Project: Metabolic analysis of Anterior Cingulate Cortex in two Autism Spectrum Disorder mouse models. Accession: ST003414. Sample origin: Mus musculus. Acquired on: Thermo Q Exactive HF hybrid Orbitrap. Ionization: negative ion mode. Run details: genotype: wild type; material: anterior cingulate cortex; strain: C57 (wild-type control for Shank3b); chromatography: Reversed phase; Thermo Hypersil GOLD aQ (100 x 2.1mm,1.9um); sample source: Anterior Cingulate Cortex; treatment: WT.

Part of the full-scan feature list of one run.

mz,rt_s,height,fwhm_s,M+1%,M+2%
147.0434,70,3.5e5,4,-,-
303.0133,70,2.9e5,5,-,-
420.9006,70,2.8e5,3,-,-
309.0477,71,1.2e6,3,-,-
267.9638,71,1.2e6,4,-,-
385.9646,71,1.1e6,3,-,-
395.9045,71,1.1e6,3,-,-
405.0513,71,9.8e5,4,-,-
613.1418,71,9.5e5,4,-,-
228.0496,71,9.4e5,4,-,-
275.9452,71,9.4e5,4,-,-
295.0319,71,7.8e5,3,-,-
493.8820,71,7.8e5,2,-,-
477.9078,71,7.4e5,5,-,-
447.0637,71,6.6e5,4,-,-
323.0789,71,5.4e5,4,-,-
205.0359,71,4.3e5,3,-,-
133.0277,71,4.1e5,5,-,-
132.9856,71,3.6e5,5,-,-
196.0232,71,3.0e5,5,-,-
203.0678,71,3.0e5,4,-,-
189.9894,71,1.1e6,3,-,-
219.9790,71,9.9e5,5,-,-
224.9252,71,9.4e5,3,-,-
209.0309,71,8.3e5,5,-,-
156.9257,71,8.1e5,3,-,-
289.9459,71,7.9e5,3,-,-
357.9182,71,7.6e5,3,-,-
124.0018,71,7.6e5,3,-,-
331.0560,71,7.3e5,3,-,-
214.0342,71,6.8e5,4,-,-
195.0514,71,6.8e5,3,-,-
303.0245,71,6.6e5,4,-,-
611.1464,71,6.5e5,5,-,-
298.0245,71,6.5e5,5,-,-
277.0379,71,6.1e5,3,-,-
413.0026,71,5.9e5,3,-,-
422.9427,71,5.6e5,3,-,-
206.0022,71,5.0e5,3,-,-
222.0157,71,4.9e5,6,-,-
